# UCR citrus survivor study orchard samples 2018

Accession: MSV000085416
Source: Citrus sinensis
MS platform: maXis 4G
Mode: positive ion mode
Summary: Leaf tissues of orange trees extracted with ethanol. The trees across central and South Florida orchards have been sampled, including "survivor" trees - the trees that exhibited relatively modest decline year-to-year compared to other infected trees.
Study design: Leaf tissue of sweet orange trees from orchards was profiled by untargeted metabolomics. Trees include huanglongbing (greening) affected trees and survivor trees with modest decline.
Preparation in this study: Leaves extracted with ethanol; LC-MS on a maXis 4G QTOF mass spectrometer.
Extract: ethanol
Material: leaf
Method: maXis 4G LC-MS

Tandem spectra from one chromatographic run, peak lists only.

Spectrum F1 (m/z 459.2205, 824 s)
459.2205	94
457.3552	30
457.2843	44
457.2473	29
457.2038	52
349.1965	26
347.1823	23
311.1410	26
269.1332	22
251.1199	19
237.1110	29
230.0912	54
229.0861	100
218.9220	19
184.0669	19
137.0565	35
123.0409	25
121.0636	24

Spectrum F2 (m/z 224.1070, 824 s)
224.1081	31
213.0506	32
207.0586	7
200.9705	8
190.9989	10
185.0587	7
179.9834	7
177.1168	7
158.9408	9
143.9602	8
140.9981	8
138.9709	8
129.0644	12
127.9782	7
125.9620	10
114.9548	13
105.0336	100
95.0487	7

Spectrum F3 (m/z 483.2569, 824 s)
483.2554	89
481.3691	17
481.2429	100
481.1960	22
351.1791	27
345.2392	13
339.1477	14
252.0694	16
251.0920	13
243.1004	12
238.1130	19
223.0974	13
197.0810	16
191.1061	13
179.0674	16
166.0612	27
125.0587	18
123.0408	28

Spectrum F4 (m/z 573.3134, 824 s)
571.5051	20
571.2916	36
571.2451	24
349.1442	36
346.2479	36
345.2406	100
329.9966	17
313.1664	18
269.0850	26
243.1725	29
237.1096	18
211.0976	17
209.0820	35
181.0874	32
125.0527	28
123.0434	36
117.9568	18
81.0313	46

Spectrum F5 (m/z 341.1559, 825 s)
341.1568	100
339.3495	22
339.1776	39
339.1440	59
243.0710	16
241.1009	14
235.1300	13
235.0974	14
223.0917	36
211.0995	22
209.0784	29
205.0437	13
193.0904	14
179.0638	22
175.9556	16
168.0935	18
139.0736	24
120.0919	14

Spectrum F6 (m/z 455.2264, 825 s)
455.2256	81
453.2862	23
453.2415	100
453.2035	57
329.1611	29
325.1648	29
268.1333	27
259.7971	22
229.0842	97
218.9203	29
217.0163	21
209.0803	43
187.1020	24
187.0353	87
183.0643	22
181.0818	22
137.0566	78
123.0414	42

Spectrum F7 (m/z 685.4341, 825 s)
685.4352	100
683.5311	7
666.4145	7
519.2410	6
490.3405	7
426.2159	6
411.2414	6
365.1621	6
363.2215	6
341.1799	6
337.1339	7
329.1556	7
273.0408	8
263.1245	10
237.1080	7
197.0776	11
181.0854	8
123.0416	9

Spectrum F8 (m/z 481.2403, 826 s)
481.2432	17
479.3405	4
479.2317	8
461.2385	5
326.8858	4
281.1007	4
269.0806	12
255.1140	4
252.0701	5
251.0683	100
239.0863	5
237.1044	4
235.1007	4
223.1075	3
186.0587	3
181.0826	5
179.1052	3
123.0437	6

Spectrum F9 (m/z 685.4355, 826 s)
685.4349	100
683.4126	15
683.3313	42
682.5431	15
682.3467	17
682.2838	16
495.2392	18
441.1085	13
437.2562	14
398.2823	13
390.0338	14
381.8018	15
357.1587	13
321.1307	13
253.1032	26
244.0361	12
141.0903	24
123.0442	32

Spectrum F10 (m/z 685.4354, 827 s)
685.4443	100
683.4885	10
683.3140	18
683.2294	8
682.5558	8
627.5707	9
485.1237	9
392.2298	9
387.1953	11
369.1903	12
365.1641	11
357.1528	8
339.1414	8
309.1390	10
295.7933	8
255.1213	11
193.0859	8
137.0524	8

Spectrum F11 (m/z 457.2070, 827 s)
457.2119	65
455.2790	21
455.2214	78
396.1782	24
325.1751	26
295.1550	21
293.1725	26
269.1401	25
255.1198	25
230.0881	25
229.0879	72
211.0896	28
197.0788	45
181.0861	21
165.0832	31
165.0495	20
137.0586	44
123.0399	100

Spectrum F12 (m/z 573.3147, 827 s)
571.4001	16
571.2941	46
402.1694	14
346.2405	27
345.2378	100
325.1583	24
259.1035	13
251.1264	20
243.1703	42
237.1078	15
209.0810	19
195.0983	19
181.0843	14
177.0930	15
175.1558	13
139.9824	16
137.0988	13
137.0520	13

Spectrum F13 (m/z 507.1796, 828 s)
507.1815	100
505.2274	22
437.1812	18
393.2547	20
366.1456	15
341.1595	15
295.1493	14
281.0817	59
269.0834	18
267.1712	21
266.0887	27
265.0829	83
251.0688	14
247.0926	14
222.0946	15
219.0676	14
193.0843	33
179.1077	14

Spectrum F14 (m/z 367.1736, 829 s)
365.2337	50
365.1879	96
365.1543	78
365.1129	53
305.1747	33
295.1128	41
252.1293	47
243.0666	30
239.0876	56
237.1111	100
235.0896	37
223.0960	33
221.0795	37
195.1308	41
181.0849	52
180.0715	45
147.0029	27
137.0578	31

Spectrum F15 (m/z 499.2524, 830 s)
499.2497	100
497.3424	26
497.2363	87
497.0039	23
326.1582	20
267.1214	28
259.0963	27
253.1042	46
239.0929	20
237.1134	26
217.0858	21
197.0829	39
175.0340	27
165.0602	21
163.0752	32
137.0562	36
123.0430	46
121.0681	40

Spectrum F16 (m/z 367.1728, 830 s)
365.2635	74
365.1856	100
295.1536	45
249.1226	30
237.1051	40
217.1203	47
217.0170	39
196.0992	28
193.1249	45
193.0807	36
181.0843	40
165.0591	30
161.0922	30
158.9894	29
137.0578	74
125.0162	42
123.0411	79
83.0074	36

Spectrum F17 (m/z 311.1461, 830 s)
311.1507	100
309.1705	33
309.1330	77
305.9924	14
271.1000	14
257.1355	14
251.1319	16
243.0641	23
229.0817	16
182.0884	15
181.0804	16
178.0842	13
175.1199	13
137.1347	13
137.0562	17
123.1140	16
112.8789	14
90.9773	18

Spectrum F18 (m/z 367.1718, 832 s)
367.1685	100
365.2393	22
365.1920	69
365.1660	38
311.1828	21
309.1798	18
267.1205	16
237.1071	36
209.0782	16
197.0863	18
193.1498	16
183.0672	19
181.0844	17
179.0648	25
164.0800	15
137.0565	45
123.0442	28
121.0595	18

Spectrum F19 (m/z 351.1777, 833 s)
351.1757	100
349.2720	22
349.1939	55
349.1411	96
297.2777	10
293.2241	9
293.1378	31
291.1052	12
284.0574	21
249.1090	20
245.0404	11
235.0959	10
223.0946	12
211.0929	9
195.1005	17
181.0865	11
177.0941	12
85.0264	10

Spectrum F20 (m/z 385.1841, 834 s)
385.1810	100
383.1722	63
346.2371	11
345.2341	15
323.1503	17
293.1053	11
255.1202	35
243.1711	16
237.1210	21
223.0971	20
216.0754	11
210.0895	11
207.1083	11
183.0604	29
181.0821	15
137.0602	32
135.0795	15
121.0639	29

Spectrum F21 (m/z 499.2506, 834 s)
499.2555	69
497.2731	100
497.2339	39
496.2255	22
380.9973	17
313.1299	19
295.1586	24
283.1208	20
255.1200	25
251.1241	22
237.1508	23
211.0921	29
209.0816	17
195.0993	42
181.0896	18
179.0673	28
177.0885	22
123.0402	51

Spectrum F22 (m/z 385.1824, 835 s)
385.1791	100
383.2078	40
383.1662	14
345.2486	17
311.1486	13
255.1236	25
253.1090	14
239.0889	15
237.1066	21
223.0897	18
197.0763	23
195.0941	13
193.0833	13
165.0897	13
137.0567	35
123.0420	15
95.0470	15
80.9493	14

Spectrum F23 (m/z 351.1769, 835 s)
351.1776	100
349.1926	55
349.1384	91
322.1094	15
294.2238	10
293.1355	32
291.1201	14
287.1916	10
261.1869	13
251.1296	12
243.0664	11
223.0959	14
221.0754	11
179.0685	25
169.0506	10
159.1178	9
137.0553	20
123.0388	18

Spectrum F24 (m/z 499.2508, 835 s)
497.2361	100
496.2607	9
496.2209	11
467.2424	12
371.1651	10
339.1390	9
325.1788	10
295.1576	11
283.1158	10
277.1400	8
259.1035	8
221.1169	8
217.0989	9
195.0983	26
191.0988	9
181.0845	21
137.0563	12
123.0405	33

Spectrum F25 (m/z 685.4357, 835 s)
685.4365	100
683.6185	13
683.5253	15
683.3394	19
682.3564	13
682.3069	11
669.5850	10
646.3950	11
381.1789	10
311.1489	11
309.1764	10
297.1333	9
237.1082	10
216.9215	14
179.0688	11
169.0909	11
123.0433	17
111.0834	15

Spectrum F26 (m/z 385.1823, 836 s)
385.1831	100
383.2072	40
383.1631	36
311.1906	10
311.1538	19
295.1507	18
293.1366	14
255.1233	23
237.1209	18
213.0694	11
209.0830	11
197.0789	37
188.0280	10
181.0823	18
137.0599	26
123.0441	43
95.0472	17
90.9778	12

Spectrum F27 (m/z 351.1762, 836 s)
351.1764	80
349.2046	29
349.1426	100
333.1608	6
324.0921	6
305.9879	8
296.0883	6
293.1769	6
293.1339	16
263.1155	6
230.0961	7
228.9939	6
223.0995	14
195.0609	11
193.0848	11
193.0412	6
181.0866	10
153.0564	6

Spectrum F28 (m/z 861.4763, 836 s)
861.4701	100
859.4474	6
858.1934	4
606.2117	5
605.2314	16
602.4538	4
593.3500	4
584.2557	4
583.2463	33
583.0916	4
353.1507	4
329.0259	7
307.9085	4
286.9773	9
270.9857	14
261.1070	4
183.0650	4
147.0775	4

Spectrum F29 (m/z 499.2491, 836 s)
499.2482	100
497.2662	63
497.2296	61
496.2978	13
496.2624	13
414.9753	14
295.1463	21
259.1054	13
255.1255	20
243.0921	13
235.1274	14
195.0989	26
193.0824	14
193.0527	15
179.1105	25
167.1050	14
137.0552	25
123.0419	48

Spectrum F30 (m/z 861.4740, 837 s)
861.4771	100
859.2075	2
858.1970	6
857.6633	2
639.5145	3
636.4203	2
607.2362	3
606.2549	4
605.2404	14
584.2590	6
583.2531	13
370.0521	2
329.0277	10
301.2120	3
288.9945	2
269.1362	3
195.1007	2
181.0855	2

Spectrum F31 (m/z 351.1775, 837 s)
351.1759	67
349.1990	35
349.1413	100
293.1378	28
289.1355	12
238.1147	14
235.0936	21
221.1161	12
219.0953	17
193.0806	12
189.0302	12
177.0590	11
153.0838	15
149.0622	11
135.0786	12
111.1111	11
111.0841	15
97.0605	27

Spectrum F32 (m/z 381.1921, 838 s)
381.1877	100
379.2564	16
379.1709	48
363.2106	13
323.1468	17
313.1425	57
312.2441	14
307.1474	13
271.0989	18
251.0981	16
224.0941	16
219.1360	14
209.0820	25
181.0779	33
179.0698	18
137.0512	28
125.0617	13
123.0436	16

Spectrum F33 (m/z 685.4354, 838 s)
685.4416	100
683.3481	6
683.2776	7
559.4755	10
439.2556	7
405.0832	7
381.2086	6
367.2066	7
341.1669	6
337.1535	6
311.1479	7
210.0808	5
181.0875	8
179.0941	6
177.0938	6
163.0759	7
134.0391	5
123.0401	14

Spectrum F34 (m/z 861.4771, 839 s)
861.4808	100
859.4674	3
858.0884	2
639.5224	2
607.2321	4
606.2365	8
605.2401	13
593.1792	2
586.2644	2
584.2548	3
583.2542	15
503.2992	2
329.0294	13
270.9897	6
255.1134	2
210.9625	2
207.1015	3
198.9669	2

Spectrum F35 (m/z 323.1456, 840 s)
323.1454	100
321.1697	20
321.1299	20
299.0862	9
294.0745	9
283.0741	6
282.1114	6
282.0783	7
281.0812	48
275.1320	9
265.1034	9
241.0516	5
223.1012	13
209.0771	5
205.1184	5
191.0690	11
151.0370	5
125.0958	7

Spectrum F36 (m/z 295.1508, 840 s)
295.1523	100
293.1348	16
249.1029	8
246.0285	8
237.1077	44
226.9549	11
221.1219	10
195.1003	26
181.0808	22
165.0545	10
158.9661	9
137.0568	16
125.0248	8
123.0412	24
103.0136	8
97.0261	8
95.0779	8
90.9769	21

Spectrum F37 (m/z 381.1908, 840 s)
381.1868	100
379.2508	23
379.1698	26
321.1720	20
321.1279	16
313.1378	79
295.1464	21
267.1240	27
257.0804	18
243.0983	15
237.1089	17
217.0434	18
215.0719	19
215.0356	23
199.0904	16
185.0569	15
137.0552	35
123.0412	18

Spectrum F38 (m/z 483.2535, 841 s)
483.2579	57
481.2413	100
481.1992	18
480.2411	18
422.2293	18
353.1849	15
293.1356	17
291.1554	30
252.0714	18
237.1060	19
235.1376	26
209.0782	17
193.0819	17
189.0515	18
179.0725	18
164.0819	18
137.0549	28
123.0406	30

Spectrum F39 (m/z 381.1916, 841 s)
381.1873	100
379.2073	21
379.1704	36
314.1457	12
313.1432	86
313.0843	10
311.1413	15
269.0927	12
257.0822	21
237.1138	15
235.0904	11
215.0717	14
209.0747	25
198.0219	10
197.0792	13
191.0691	12
123.0420	38
121.0630	10

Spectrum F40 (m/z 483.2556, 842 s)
481.2714	57
481.2402	100
423.2209	26
407.2021	33
397.9651	31
351.1853	37
297.1276	29
281.1279	28
277.1747	24
267.1304	26
238.1070	26
238.0832	31
237.1109	55
221.1273	25
181.0874	43
137.0578	43
123.0429	51
81.0285	24

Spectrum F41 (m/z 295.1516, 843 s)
295.1528	100
293.1706	15
293.1337	12
241.0828	17
237.1120	42
235.1340	16
222.0840	12
213.0612	17
206.1638	11
195.0995	11
179.0698	35
158.9639	12
156.1059	10
152.0473	10
137.0612	13
123.0405	31
121.1044	10
90.9740	15

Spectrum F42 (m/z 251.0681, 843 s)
251.0701	100
196.0658	9
195.0968	10
193.0804	13
135.0825	15
115.9602	6
111.1165	11
105.0314	13

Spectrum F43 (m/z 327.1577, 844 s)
327.1613	100
297.1090	27
285.1228	21
279.9053	9
271.0963	72
261.8925	9
259.0970	16
255.0630	12
253.0884	10
243.0617	10
241.0458	19
239.1280	11
239.0678	33
237.1070	10
203.0387	14
197.0774	12
175.0417	12
137.0570	12

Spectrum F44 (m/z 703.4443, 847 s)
701.5653	19
701.4066	100
701.3524	19
663.4547	62
607.4078	29
576.5079	22
575.5188	41
551.3365	62
495.2664	36
383.1412	30
382.2481	16
339.1342	19
251.0503	16
223.0746	30
209.1165	21
135.1193	16
95.0839	20
78.9732	18

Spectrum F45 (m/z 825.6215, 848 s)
825.6219	100
823.4523	6
823.4151	5
786.7330	7
781.6682	7
781.6226	14
765.6141	11
764.6202	38
763.6254	83
746.6122	6
745.6166	12
739.3853	6
686.4384	9
685.4363	9
539.4982	6
515.2974	5
357.8638	7
169.0457	6

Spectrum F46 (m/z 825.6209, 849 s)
825.6226	100
823.7084	3
782.6381	6
781.6243	9
767.6673	3
765.6142	7
764.6238	23
763.6207	71
747.6172	5
746.6151	6
745.6093	15
686.4380	2
682.5475	2
681.5436	7
663.5302	4
344.7905	3
251.0799	3
123.0410	3

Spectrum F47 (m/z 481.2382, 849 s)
481.2425	30
479.3225	8
479.2569	26
479.1956	17
351.1788	8
349.1722	9
311.1553	10
305.2134	7
295.1548	13
293.1310	8
279.1195	12
269.0757	22
253.0607	7
251.1345	11
251.0687	100
237.1086	12
207.1002	9
123.0430	11

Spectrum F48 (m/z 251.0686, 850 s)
251.0697	100
249.1438	13
235.8487	10
209.9446	7
205.9452	8
195.0807	6
193.0825	60
164.0809	10
161.0957	8
124.9546	9
123.0427	10
90.9786	24

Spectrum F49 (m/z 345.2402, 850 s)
345.2427	65
343.2193	9
291.1625	8
244.1721	12
243.1754	100
184.1133	12
183.1076	17
161.0429	10
161.0215	8
147.1190	12
143.0756	14
133.1049	8
125.0582	50
109.1021	18
107.0867	12
101.0741	12
81.0306	82
79.0524	8

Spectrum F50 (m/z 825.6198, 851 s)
825.6182	100
823.7377	5
823.4061	5
781.6367	9
765.6406	10
764.6280	27
763.6196	72
763.5186	6
746.6190	12
745.6075	23
682.5200	5
601.5532	4
489.2611	5
457.2087	4
288.1103	6
257.1479	5
181.0797	4
147.0043	4

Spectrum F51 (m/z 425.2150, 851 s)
425.2115	100
423.2696	21
423.2401	13
423.1960	74
365.1751	11
363.1759	10
321.0442	8
291.1476	13
237.1072	13
223.0881	13
218.0999	8
193.0833	10
177.1069	8
165.0890	8
163.0977	9
139.0786	8
137.0590	14
90.9789	9

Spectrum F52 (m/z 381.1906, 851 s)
381.1856	100
379.2666	25
379.2062	28
379.1752	41
321.1664	24
313.1451	72
311.1517	19
297.1120	21
253.0997	18
251.0858	20
235.1266	20
193.0838	33
182.0883	29
179.1013	24
167.0338	18
159.0150	19
137.0574	18
123.0423	40

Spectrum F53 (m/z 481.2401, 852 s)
479.2552	19
479.2231	26
353.1585	10
351.1783	15
333.1619	8
315.1414	10
295.1537	16
293.1370	8
269.0793	28
252.0713	13
251.1289	8
251.0715	100
243.1047	12
223.0912	12
209.0815	8
179.0697	11
137.0577	12
123.0439	8

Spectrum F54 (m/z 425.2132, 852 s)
425.2153	100
423.2923	8
423.2018	42
365.2373	12
349.1873	10
295.1519	10
293.1400	9
265.1015	18
255.1548	10
255.1160	16
237.1130	19
235.1324	15
211.1002	13
195.0952	11
179.0652	8
177.0850	14
163.0744	9
123.0412	13

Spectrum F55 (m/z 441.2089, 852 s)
441.2089	100
439.2306	50
439.1947	61
438.2172	11
381.1816	10
323.1302	15
311.1408	11
293.1641	9
251.1308	14
251.0982	12
210.0795	9
196.1035	10
193.0941	10
179.1068	15
137.0566	21
136.0499	10
123.0422	34
121.0610	13

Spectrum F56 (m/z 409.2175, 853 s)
407.2734	34
407.2358	100
407.1815	62
345.2458	42
340.1469	48
321.1654	35
275.0829	32
272.1796	30
259.1295	31
235.0962	36
223.0906	38
181.0944	40
180.0677	53
179.0615	30
125.0192	31
123.0389	55
111.1200	33
83.0859	34

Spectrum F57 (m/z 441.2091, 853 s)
441.2084	100
439.2066	56
401.1860	18
295.1402	17
291.1625	17
267.1178	19
251.1241	27
237.1085	24
195.0987	21
193.0822	19
183.0551	21
181.0867	43
179.1060	47
177.0883	29
165.0521	17
139.0692	17
137.0568	34
123.0417	53

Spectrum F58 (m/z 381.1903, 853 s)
381.1851	100
379.2466	11
379.2043	23
379.1699	17
379.1360	7
321.1566	8
313.1401	50
311.1484	8
307.1217	7
296.1406	7
257.0747	8
209.0759	11
205.0806	9
195.1003	11
179.0660	19
166.0577	7
153.0134	8
137.0588	13

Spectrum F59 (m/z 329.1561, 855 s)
329.1592	69
327.2481	11
327.1557	100
326.1998	11
297.1097	16
271.0946	29
259.0951	17
255.1236	26
239.0721	39
227.0689	9
217.0501	14
211.0729	11
203.0383	14
183.0766	9
157.0712	10
137.0585	12
123.0427	20
90.9793	11

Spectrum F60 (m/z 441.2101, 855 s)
441.2122	89
439.2329	100
439.1823	47
353.6824	17
337.1792	18
311.1436	26
287.1143	16
255.1202	34
253.1420	22
252.1353	16
239.1123	14
224.1424	17
205.1542	14
181.0135	19
151.0827	16
137.0579	34
123.0404	20
94.0381	24
